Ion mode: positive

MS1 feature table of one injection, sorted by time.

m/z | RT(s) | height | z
568.133 | 132 | 5.6e1 | -
259.072 | 132 | 1.6e1 | -
117.939 | 133 | 1.3e1 | -
113.963 | 133 | 5.2e1 | -
132.103 | 133 | 2.0e1 | -
306.037 | 135 | 2.6e1 | -
160.075 | 136 | 6.1e1 | -
117.933 | 137 | 1.4e1 | -
538.124 | 139 | 4.8e1 | 1
145.931 | 139 | 1.6e1 | -
186.955 | 139 | 3.0e1 | -
114.970 | 140 | 1.7e1 | -
141.960 | 141 | 4.7e1 | -
286.143 | 141 | 2.7e1 | -
314.180 | 142 | 3.0e1 | -
128.954 | 143 | 4.6e1 | -
128.952 | 143 | 4.7e1 | -
149.952 | 143 | 1.3e1 | -
130.965 | 145 | 4.3e1 | -
179.045 | 145 | 2.9e1 | -
111.017 | 145 | 1.5e1 | -
186.959 | 146 | 2.2e1 | -
321.099 | 146 | 2.4e1 | -
121.084 | 146 | 2.1e1 | -
187.060 | 147 | 3.5e1 | -
169.047 | 147 | 6.0e1 | -
113.964 | 148 | 5.3e1 | -
128.949 | 150 | 3.5e1 | -
111.022 | 150 | 1.7e1 | -
215.136 | 150 | 1.5e1 | -
247.961 | 151 | 4.6e1 | -
107.051 | 153 | 3.1e1 | -
103.055 | 153 | 6.0e1 | -
166.399 | 153 | 4.9e1 | -
452.163 | 154 | 3.3e1 | -
128.952 | 156 | 4.3e1 | -
434.155 | 156 | 6.5e1 | -
186.958 | 156 | 2.9e1 | -
338.100 | 157 | 3.4e1 | -
368.095 | 157 | 7.6e1 | -
295.128 | 157 | 3.2e1 | -
332.184 | 158 | 1.6e1 | -
141.957 | 159 | 4.2e1 | -
157.131 | 159 | 2.2e1 | -
137.025 | 159 | 2.1e1 | -
145.930 | 159 | 1.3e1 | -
195.120 | 160 | 2.1e1 | -
111.020 | 161 | 2.0e1 | -
242.101 | 162 | 5.5e1 | -
331.197 | 164 | 1.3e1 | -
201.124 | 165 | 1.7e1 | -
177.056 | 165 | 1.2e1 | -
113.964 | 165 | 5.9e1 | -
243.135 | 166 | 2.9e1 | -
159.029 | 167 | 5.6e1 | -
260.162 | 167 | 4.8e1 | -
141.960 | 167 | 3.8e1 | -
322.215 | 167 | 1.8e1 | -
158.076 | 168 | 2.7e1 | -
114.972 | 168 | 1.5e1 | -
128.951 | 169 | 4.2e1 | -
128.952 | 170 | 5.1e1 | -
132.099 | 171 | 2.3e1 | -
275.016 | 171 | 1.8e1 | -
231.966 | 172 | 2.3e1 | -
189.126 | 173 | 4.3e1 | -
179.125 | 175 | 1.6e1 | -
247.126 | 176 | 2.8e1 | -
243.130 | 176 | 5.2e1 | -
135.101 | 176 | 4.1e1 | -
335.112 | 176 | 2.7e1 | -
229.151 | 176 | 2.5e1 | -
114.972 | 176 | 1.3e1 | -
186.956 | 177 | 2.6e1 | -
145.930 | 179 | 1.5e1 | -
235.059 | 180 | 1.6e1 | -
111.020 | 183 | 2.1e1 | -
757.189 | 183 | 1.7e1 | -
158.001 | 183 | 1.2e1 | -
231.170 | 185 | 7.8e1 | -
253.121 | 185 | 4.5e1 | -
151.994 | 185 | 1.3e1 | -
272.106 | 186 | 1.3e1 | -
141.959 | 186 | 3.8e1 | -
379.136 | 187 | 1.7e1 | -
114.970 | 187 | 1.4e1 | -
229.153 | 188 | 7.2e1 | -
320.184 | 188 | 1.2e1 | -
141.956 | 189 | 4.2e1 | -
450.188 | 189 | 2.8e1 | -
700.156 | 189 | 3.5e1 | -
111.019 | 189 | 3.1e1 | -
206.101 | 192 | 6.5e1 | -
146.061 | 192 | 4.7e1 | -
406.135 | 194 | 7.0e1 | -
483.041 | 194 | 3.5e1 | -
231.054 | 194 | 1.8e1 | -
787.188 | 195 | 2.7e1 | -
166.086 | 195 | 1.5e1 | -
158.004 | 196 | 1.5e1 | -
114.972 | 196 | 1.4e1 | -
130.966 | 196 | 5.5e1 | -
115.964 | 196 | 1.4e1 | -
743.198 | 197 | 1.8e1 | -
186.960 | 197 | 3.3e1 | -
641.144 | 197 | 1.2e1 | -
359.222 | 198 | 6.3e1 | -
339.087 | 198 | 2.2e1 | -
420.143 | 198 | 2.1e1 | -
128.954 | 199 | 3.4e1 | -
141.961 | 200 | 3.1e1 | -
265.154 | 201 | 6.4e1 | 1
158.004 | 202 | 1.4e1 | -
581.148 | 203 | 2.4e1 | -
743.209 | 203 | 1.7e1 | -
552.251 | 205 | 1.5e1 | -
113.963 | 206 | 5.2e1 | -
128.953 | 206 | 4.5e1 | -
141.958 | 206 | 4.3e1 | -
693.071 | 209 | 2.7e1 | -
117.092 | 213 | 5.9e1 | -
163.095 | 214 | 5.1e1 | -
127.074 | 214 | 5.0e1 | -
743.187 | 214 | 4.9e1 | -
594.786 | 214 | 2.7e1 | -
233.981 | 214 | 2.4e1 | -
295.127 | 215 | 4.1e1 | -
681.069 | 216 | 3.1e1 | -
607.596 | 217 | 7.2e1 | 1
579.132 | 217 | 7.1e1 | -
1214.207 | 217 | 6.3e1 | -
437.181 | 217 | 2.2e1 | -
461.108 | 217 | 1.4e1 | -
924.110 | 217 | 1.4e1 | -
629.128 | 217 | 1.7e1 | -
634.555 | 217 | 1.6e1 | -
128.950 | 219 | 3.8e1 | -
177.053 | 219 | 7.2e1 | -
727.197 | 220 | 4.5e1 | -
141.958 | 222 | 3.6e1 | -
263.138 | 222 | 2.6e1 | -
147.045 | 222 | 2.5e1 | -
111.986 | 222 | 1.6e1 | -
774.221 | 222 | 1.5e1 | -
401.160 | 223 | 7.7e1 | -
186.958 | 223 | 3.3e1 | -
114.971 | 223 | 1.3e1 | -
743.194 | 223 | 3.9e1 | -
111.019 | 224 | 2.5e1 | -
186.959 | 226 | 3.1e1 | -
265.152 | 227 | 6.3e1 | 1
407.172 | 227 | 4.0e1 | -
744.219 | 227 | 1.6e1 | -
596.170 | 228 | 6.2e1 | -
1216.239 | 228 | 1.9e1 | -
597.148 | 228 | 5.5e1 | -
681.069 | 228 | 4.3e1 | -
339.548 | 228 | 1.2e1 | -
680.064 | 229 | 5.5e1 | -
675.077 | 229 | 2.5e1 | -
130.969 | 230 | 4.3e1 | -
141.956 | 230 | 3.0e1 | -
607.604 | 231 | 3.8e1 | -
431.281 | 231 | 1.7e1 | -
636.063 | 231 | 1.6e1 | -
607.591 | 231 | 4.5e1 | -
1215.195 | 232 | 6.7e1 | -
608.101 | 232 | 6.3e1 | 2
635.073 | 232 | 5.2e1 | -
609.598 | 232 | 2.0e1 | -
629.134 | 232 | 1.9e1 | -
600.106 | 233 | 4.9e1 | -
592.100 | 233 | 4.0e1 | -
189.128 | 233 | 1.9e1 | -
618.059 | 234 | 3.5e1 | -
723.093 | 234 | 5.8e1 | -
385.127 | 235 | 5.5e1 | -
666.089 | 235 | 4.2e1 | -
1243.277 | 235 | 3.2e1 | -
151.114 | 235 | 1.4e1 | -
625.145 | 236 | 2.9e1 | -
333.038 | 236 | 2.8e1 | -
628.161 | 236 | 2.1e1 | -
635.122 | 236 | 2.1e1 | -
627.150 | 236 | 4.7e1 | -
667.087 | 236 | 4.4e1 | -
545.040 | 236 | 2.9e1 | -
662.065 | 236 | 1.5e1 | -
516.142 | 237 | 2.9e1 | -
757.202 | 238 | 5.3e1 | -
787.210 | 238 | 4.3e1 | -
186.956 | 238 | 2.0e1 | -
171.995 | 239 | 1.2e1 | -
130.967 | 240 | 5.1e1 | -
337.058 | 241 | 7.5e1 | -
111.017 | 241 | 2.9e1 | -
115.967 | 241 | 1.3e1 | -
114.969 | 241 | 1.3e1 | -
209.153 | 242 | 7.5e1 | -
263.131 | 242 | 2.1e1 | -
145.929 | 242 | 1.7e1 | -
112.961 | 242 | 1.4e1 | -
155.068 | 242 | 1.4e1 | -
610.253 | 243 | 2.6e1 | -
246.196 | 243 | 1.9e1 | -
110.022 | 243 | 1.5e1 | -
618.067 | 244 | 5.1e1 | -
588.142 | 244 | 2.9e1 | -
664.070 | 244 | 2.6e1 | -
549.159 | 244 | 1.3e1 | -
451.126 | 245 | 3.2e1 | -
728.207 | 245 | 5.6e1 | -
293.063 | 246 | 6.0e1 | -
612.165 | 246 | 6.0e1 | -
322.177 | 247 | 5.0e1 | -
431.100 | 247 | 6.5e1 | -
481.098 | 247 | 2.6e1 | -
447.087 | 248 | 2.3e1 | -
159.098 | 248 | 4.2e1 | -
151.039 | 249 | 3.8e1 | -
773.195 | 249 | 7.2e1 | -
610.259 | 249 | 3.3e1 | -
618.057 | 250 | 7.2e1 | -
1183.213 | 250 | 6.1e1 | -
619.076 | 250 | 5.7e1 | -
445.113 | 250 | 2.8e1 | -
1152.304 | 250 | 2.6e1 | -
565.711 | 250 | 2.0e1 | -
330.548 | 250 | 2.0e1 | 2
1746.358 | 250 | 1.6e1 | -
665.067 | 251 | 3.1e1 | -
594.126 | 251 | 1.8e1 | -
331.170 | 252 | 1.2e1 | -
181.049 | 252 | 6.9e1 | -
563.200 | 252 | 2.5e1 | -
611.149 | 253 | 6.3e1 | -
655.178 | 253 | 3.5e1 | -
112.010 | 254 | 1.3e1 | -
141.956 | 255 | 3.1e1 | -
237.069 | 255 | 1.4e1 | -
593.153 | 256 | 2.6e1 | -
449.110 | 257 | 5.8e1 | -
757.199 | 257 | 1.8e1 | -
1211.313 | 257 | 5.1e1 | -
1213.280 | 257 | 2.2e1 | -
1246.234 | 257 | 2.1e1 | -
945.664 | 257 | 1.5e1 | -
1212.301 | 258 | 4.1e1 | -
529.037 | 258 | 3.2e1 | -
325.037 | 258 | 1.9e1 | -
648.569 | 258 | 1.7e1 | -
141.961 | 260 | 3.5e1 | -
593.142 | 260 | 2.9e1 | -
111.982 | 260 | 2.2e1 | -
818.247 | 260 | 1.4e1 | -
339.071 | 261 | 3.1e1 | -
918.370 | 262 | 1.3e1 | -
141.959 | 262 | 4.1e1 | -
741.195 | 262 | 2.8e1 | -
612.170 | 262 | 1.7e1 | -
536.225 | 263 | 4.3e1 | -
202.092 | 263 | 5.0e1 | -
105.035 | 263 | 4.4e1 | -
756.190 | 264 | 6.1e1 | -
1382.388 | 264 | 2.2e1 | -
340.056 | 265 | 2.1e1 | -
1303.235 | 265 | 4.9e1 | -
373.247 | 265 | 2.9e1 | -
143.102 | 265 | 1.6e1 | -
840.109 | 266 | 4.8e1 | -
1465.273 | 266 | 4.2e1 | -
801.175 | 266 | 5.2e1 | -
680.084 | 266 | 3.3e1 | -
141.960 | 268 | 3.5e1 | -
796.397 | 268 | 1.6e1 | -
579.169 | 268 | 4.0e1 | -
593.147 | 268 | 3.0e1 | -
169.981 | 268 | 1.4e1 | -
737.084 | 269 | 3.7e1 | -
249.110 | 269 | 3.5e1 | -
736.737 | 269 | 2.8e1 | -
581.172 | 269 | 1.3e1 | -
611.150 | 269 | 3.8e1 | -
737.406 | 269 | 2.2e1 | -
484.226 | 269 | 1.7e1 | -
110.015 | 269 | 1.5e1 | -
771.214 | 270 | 6.6e1 | -
536.222 | 270 | 5.3e1 | -
772.203 | 270 | 2.1e1 | -
802.221 | 271 | 2.8e1 | -
514.911 | 271 | 1.8e1 | -
114.971 | 271 | 1.4e1 | -
169.975 | 271 | 1.3e1 | -
653.123 | 272 | 6.0e1 | -
565.150 | 272 | 2.1e1 | -
580.177 | 272 | 1.8e1 | -
596.172 | 272 | 6.6e1 | -
112.954 | 272 | 1.6e1 | -
279.174 | 273 | 7.4e1 | -
111.020 | 273 | 4.2e1 | -
141.960 | 273 | 3.6e1 | -
596.162 | 273 | 5.7e1 | -
100.509 | 273 | 1.3e1 | -
593.154 | 274 | 4.7e1 | -
112.018 | 274 | 1.3e1 | -
423.127 | 274 | 2.5e1 | -
100.505 | 274 | 1.3e1 | -
182.991 | 274 | 1.2e1 | -
111.983 | 275 | 1.7e1 | -
611.165 | 276 | 4.2e1 | -
609.192 | 276 | 3.3e1 | -
112.958 | 277 | 1.5e1 | -
163.131 | 278 | 2.9e1 | -
110.018 | 278 | 1.5e1 | -
130.966 | 278 | 6.0e1 | -
145.930 | 279 | 1.8e1 | -
543.178 | 279 | 7.6e1 | -
760.187 | 280 | 1.9e1 | -
358.140 | 280 | 6.5e1 | -
609.173 | 280 | 5.5e1 | -
594.139 | 280 | 5.3e1 | -
141.959 | 280 | 3.6e1 | -
577.148 | 281 | 3.5e1 | -
788.213 | 281 | 6.5e1 | -
165.055 | 282 | 5.7e1 | -
303.044 | 282 | 3.5e1 | -
545.196 | 282 | 3.2e1 | -
111.018 | 285 | 4.4e1 | -
831.228 | 285 | 3.9e1 | -
186.956 | 285 | 3.9e1 | -
597.168 | 285 | 1.4e1 | -
141.958 | 285 | 3.9e1 | -
344.255 | 285 | 3.1e1 | -
735.890 | 285 | 1.8e1 | -
480.112 | 286 | 2.3e1 | -
479.114 | 286 | 6.8e1 | -
100.508 | 287 | 1.2e1 | -
112.015 | 287 | 2.2e1 | -
171.997 | 287 | 1.3e1 | -
111.985 | 288 | 2.2e1 | -
128.952 | 289 | 5.4e1 | -
112.962 | 289 | 1.5e1 | -
207.066 | 290 | 4.9e1 | -
854.129 | 291 | 7.2e1 | -
375.000 | 291 | 6.2e1 | -
805.216 | 291 | 6.2e1 | -
624.272 | 291 | 3.3e1 | -
165.052 | 291 | 3.1e1 | -
827.670 | 291 | 2.8e1 | -
855.132 | 291 | 7.1e1 | 1
678.085 | 291 | 4.3e1 | -
816.193 | 291 | 1.8e1 | -
744.195 | 292 | 7.0e1 | -
800.194 | 292 | 3.7e1 | -
813.175 | 292 | 2.8e1 | -
195.061 | 292 | 2.4e1 | -
801.891 | 292 | 2.3e1 | -
679.103 | 292 | 2.2e1 | -
763.168 | 292 | 4.3e1 | -
413.064 | 293 | 3.1e1 | -
782.663 | 293 | 2.2e1 | -
1563.405 | 293 | 1.4e1 | -
785.180 | 293 | 2.4e1 | -
648.084 | 294 | 3.9e1 | -
111.980 | 294 | 1.3e1 | -
578.148 | 294 | 2.5e1 | -
625.172 | 295 | 3.0e1 | -
463.120 | 295 | 2.5e1 | -
111.016 | 296 | 3.5e1 | -
449.161 | 296 | 1.2e1 | -
128.950 | 297 | 5.2e1 | -
624.278 | 297 | 2.3e1 | -
207.067 | 297 | 4.9e1 | -
579.166 | 297 | 2.9e1 | -
273.164 | 297 | 2.6e1 | -
111.984 | 297 | 2.0e1 | -
577.147 | 298 | 7.2e1 | -
114.973 | 298 | 1.9e1 | -
182.191 | 298 | 5.8e1 | -
567.173 | 298 | 5.0e1 | -
700.189 | 299 | 3.7e1 | -
169.978 | 299 | 1.7e1 | -
112.015 | 300 | 2.6e1 | -
624.278 | 300 | 2.3e1 | -
671.182 | 300 | 6.8e1 | -
112.958 | 300 | 1.9e1 | -
128.954 | 301 | 4.7e1 | -
112.017 | 301 | 1.8e1 | -
594.264 | 302 | 6.9e1 | -
510.227 | 302 | 5.3e1 | -
189.090 | 302 | 2.9e1 | -
534.204 | 302 | 2.4e1 | -
110.017 | 302 | 1.6e1 | -
638.184 | 302 | 2.4e1 | -
642.204 | 302 | 2.4e1 | -
569.312 | 303 | 4.2e1 | -
331.082 | 303 | 3.1e1 | -
661.172 | 303 | 2.9e1 | -
655.189 | 303 | 6.5e1 | -
186.954 | 303 | 4.2e1 | -
